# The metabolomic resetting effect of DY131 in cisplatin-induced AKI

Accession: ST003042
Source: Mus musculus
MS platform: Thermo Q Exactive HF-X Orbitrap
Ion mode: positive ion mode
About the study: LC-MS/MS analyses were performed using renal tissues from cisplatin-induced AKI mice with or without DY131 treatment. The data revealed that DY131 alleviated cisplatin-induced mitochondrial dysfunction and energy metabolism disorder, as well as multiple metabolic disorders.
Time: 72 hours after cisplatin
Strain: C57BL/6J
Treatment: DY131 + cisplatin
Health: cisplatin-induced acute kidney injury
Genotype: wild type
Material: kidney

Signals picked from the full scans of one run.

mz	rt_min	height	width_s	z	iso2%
128.1	7.52	4.6e5	88	-	-
276.1	7.53	3.5e6	4	1	-
235.1	7.53	6.1e5	4	1	-
241.0	7.55	3.5e6	9	1	8
332.1	7.55	8.3e5	4	-	-
204.1	7.56	3.2e6	4	-	-
173.0	7.56	2.7e6	6	-	-
138.1	7.56	2.0e6	4	1	-
186.1	7.56	1.6e6	5	1	-
99.0	7.56	1.5e6	6	-	-
140.0	7.56	9.1e5	6	-	-
608.1	7.56	8.4e5	5	1	5
144.1	7.56	7.2e5	5	-	-
333.1	7.56	7.0e5	7	-	-
96.0	7.56	4.2e5	5	-	-
261.1	7.59	4.4e5	4	-	-
664.1	7.61	1.3e6	4	1	5
361.1	7.61	5.4e5	6	1	-
262.1	7.65	4.0e5	5	-	-
325.0	7.69	6.4e5	5	1	9
345.1	7.70	2.6e6	3	1	-
247.1	7.72	1.3e7	7	1	1
489.1	7.73	1.9e6	4	1	-
363.1	7.73	7.8e5	6	-	-
180.1	7.73	4.4e5	5	-	-
212.0	7.73	3.9e5	5	1	-
137.0	7.78	4.8e6	6	1	-
405.0	7.78	3.9e5	6	1	-
349.1	7.80	3.5e6	6	1	-
358.1	7.80	1.2e6	5	-	-
586.2	7.80	8.5e5	5	1	11
237.1	7.83	8.4e5	9	-	-
284.1	7.87	5.4e5	5	1	-
192.0	7.95	4.9e5	5	1	-
324.1	7.97	5.5e5	5	1	-
428.0	8.00	7.8e5	6	1	-
234.1	8.01	4.3e6	5	1	-
123.1	8.01	2.2e6	6	-	-
277.1	8.05	3.0e6	4	1	-
137.0	8.05	1.7e6	7	1	-
248.1	8.05	1.0e6	6	1	-
346.1	8.05	4.4e5	7	-	-
142.0	8.06	1.3e7	7	1	1
283.0	8.06	8.9e5	6	-	-
327.1	8.06	4.7e5	4	1	-
364.1	8.06	4.6e5	7	-	-
223.1	8.11	9.3e5	6	1	-
305.1	8.11	6.6e5	6	1	-
112.1	8.11	6.1e5	6	-	-
335.1	8.11	6.0e5	7	1	-
234.1	8.12	8.2e5	6	-	-
292.1	8.15	4.0e5	4	-	-
247.1	8.20	6.0e6	7	1	-
234.1	8.20	8.3e5	5	-	-
184.1	8.28	1.1e8	8	1	1
367.1	8.28	2.0e6	6	1	-
125.0	8.28	6.7e5	8	-	-
286.1	8.28	5.0e5	10	-	-
86.1	8.28	4.9e5	9	-	-
258.1	8.28	4.9e5	35	-	-
262.0	8.29	4.0e6	10	1	3
206.1	8.29	6.2e5	8	-	-
338.1	8.33	5.2e5	5	-	-
234.1	8.48	1.9e6	6	1	-
203.1	8.51	1.0e6	9	1	-
242.6	8.77	2.3e6	5	1	-
243.1	8.77	5.3e5	5	-	-
175.1	8.82	7.5e6	12	1	-
147.1	8.96	1.8e6	8	-	-
130.1	8.96	8.1e5	9	1	-
189.2	9.01	3.5e6	8	1	-
246.2	9.13	6.1e6	4	1	-
357.2	9.20	4.9e5	6	1	-
369.2	9.29	4.5e5	6	1	2
170.1	9.53	1.2e6	28	-	-
206.2	9.55	4.1e5	12	-	-
226.2	9.96	6.9e5	67	1	-
208.2	9.96	4.8e5	100	1	7
169.1	9.98	5.6e5	95	-	-
87.1	11.95	6.6e5	68	-	-
